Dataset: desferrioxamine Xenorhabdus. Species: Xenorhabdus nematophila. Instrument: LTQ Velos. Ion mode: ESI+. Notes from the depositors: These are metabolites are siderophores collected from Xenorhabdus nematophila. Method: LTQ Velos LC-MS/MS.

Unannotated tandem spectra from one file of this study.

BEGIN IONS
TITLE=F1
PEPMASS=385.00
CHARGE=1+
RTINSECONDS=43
267.037 100
200.981 24
185.014 21
285.071 16
367.152 7
168.012 7
183.009 6
END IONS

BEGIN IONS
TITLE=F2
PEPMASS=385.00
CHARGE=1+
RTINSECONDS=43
267.045 100
201.011 26
185.033 23
285.092 16
367.171 8
183.041 8
168.014 7
END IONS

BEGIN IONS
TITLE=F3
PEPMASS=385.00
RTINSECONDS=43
267.026 100
201.001 26
185.003 22
285.035 16
367.136 8
182.995 8
168.005 7
END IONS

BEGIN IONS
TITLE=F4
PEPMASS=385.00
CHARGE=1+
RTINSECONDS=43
267.044 100
200.980 28
185.013 22
285.073 17
367.118 9
167.995 7
183.003 6
END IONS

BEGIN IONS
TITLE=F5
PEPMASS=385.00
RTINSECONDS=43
267.036 100
200.980 26
185.003 21
285.059 17
367.136 8
183.010 7
168.009 7
END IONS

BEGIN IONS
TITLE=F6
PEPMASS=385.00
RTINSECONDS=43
267.042 100
200.983 28
185.005 22
285.053 16
367.142 9
167.995 7
182.986 7
END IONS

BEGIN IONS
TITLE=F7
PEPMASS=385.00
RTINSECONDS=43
267.063 100
201.002 24
185.025 21
285.079 15
367.168 9
168.016 7
183.016 7
END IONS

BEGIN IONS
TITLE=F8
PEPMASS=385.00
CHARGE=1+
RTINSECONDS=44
267.004 100
200.986 26
185.015 23
285.061 19
367.114 8
182.991 7
167.993 7
END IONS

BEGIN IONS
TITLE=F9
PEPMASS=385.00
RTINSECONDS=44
267.044 100
201.012 26
185.028 24
285.088 15
367.143 9
183.042 7
168.017 6
END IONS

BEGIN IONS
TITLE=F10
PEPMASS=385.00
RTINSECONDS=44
267.053 100
201.000 27
185.016 22
285.065 17
367.140 9
183.011 7
168.021 7
END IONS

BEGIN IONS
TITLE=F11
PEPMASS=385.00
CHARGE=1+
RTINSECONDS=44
267.069 100
201.029 25
185.085 22
285.088 17
367.197 9
183.055 7
168.032 6
END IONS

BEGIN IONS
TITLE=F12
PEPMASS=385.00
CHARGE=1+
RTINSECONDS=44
267.060 100
201.012 27
185.022 23
285.095 16
367.171 9
168.017 7
183.023 7
END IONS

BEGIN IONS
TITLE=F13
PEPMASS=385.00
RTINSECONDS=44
267.040 100
200.987 25
185.005 22
285.072 15
367.150 8
182.982 7
167.990 6
END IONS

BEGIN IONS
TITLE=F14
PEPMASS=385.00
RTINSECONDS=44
267.047 100
201.025 25
185.027 22
285.094 15
367.167 8
183.022 7
168.013 7
END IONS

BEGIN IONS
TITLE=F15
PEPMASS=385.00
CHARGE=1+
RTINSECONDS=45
267.079 100
201.020 25
185.028 21
285.084 15
367.173 9
183.020 8
168.020 7
END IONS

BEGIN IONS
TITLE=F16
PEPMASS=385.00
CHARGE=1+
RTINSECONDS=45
267.085 100
201.043 26
185.063 22
285.105 17
367.177 8
183.061 7
168.045 7
END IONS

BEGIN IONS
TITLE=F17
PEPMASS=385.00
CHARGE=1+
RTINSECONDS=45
267.042 100
200.989 25
185.010 21
285.051 16
367.122 8
182.983 7
167.980 6
END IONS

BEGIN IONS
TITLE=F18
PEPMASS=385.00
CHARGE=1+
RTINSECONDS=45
267.041 100
200.992 29
185.013 22
285.062 15
367.123 10
183.006 6
168.039 6
END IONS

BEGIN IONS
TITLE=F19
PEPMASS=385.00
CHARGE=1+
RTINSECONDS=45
267.071 100
200.997 25
185.025 21
285.099 16
367.162 8
183.056 6
168.033 6
END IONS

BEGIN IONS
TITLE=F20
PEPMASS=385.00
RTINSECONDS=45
267.029 100
200.978 29
185.016 24
285.056 17
367.118 9
183.006 7
167.977 6
END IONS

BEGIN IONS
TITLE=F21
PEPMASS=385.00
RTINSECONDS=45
267.074 100
201.005 28
185.023 21
285.072 17
367.143 8
183.016 7
168.022 7
END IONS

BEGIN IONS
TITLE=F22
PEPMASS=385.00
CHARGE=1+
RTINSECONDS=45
267.061 100
201.005 26
185.008 23
285.064 16
367.155 9
183.000 9
168.075 7
END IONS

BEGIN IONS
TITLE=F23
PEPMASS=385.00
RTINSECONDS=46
267.074 100
201.039 27
185.056 24
285.116 16
367.175 10
168.033 7
183.034 7
END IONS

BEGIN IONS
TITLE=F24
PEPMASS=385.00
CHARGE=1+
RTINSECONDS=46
267.103 100
201.035 27
185.037 22
285.104 16
367.217 9
183.050 7
168.025 7
END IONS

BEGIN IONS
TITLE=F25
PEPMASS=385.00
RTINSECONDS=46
267.097 100
201.028 25
185.061 24
285.141 16
367.199 9
183.053 7
168.062 7
END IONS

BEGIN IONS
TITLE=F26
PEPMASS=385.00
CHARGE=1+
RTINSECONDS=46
267.052 100
201.017 25
185.004 21
285.076 16
367.139 9
168.085 7
182.999 7
END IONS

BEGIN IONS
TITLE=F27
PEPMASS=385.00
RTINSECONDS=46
267.047 100
200.986 25
185.014 22
285.041 16
367.138 9
182.986 8
168.016 7
END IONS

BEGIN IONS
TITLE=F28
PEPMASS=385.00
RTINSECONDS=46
267.073 100
201.003 27
185.040 21
285.082 17
367.168 8
168.033 7
183.024 7
END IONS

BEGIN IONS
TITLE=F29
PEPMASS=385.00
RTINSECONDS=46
267.034 100
201.012 26
185.015 22
285.076 16
367.152 9
183.000 7
167.975 6
END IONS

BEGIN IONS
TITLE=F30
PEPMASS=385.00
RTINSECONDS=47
267.060 100
201.033 27
185.039 22
285.099 15
367.168 8
168.030 7
183.025 6
END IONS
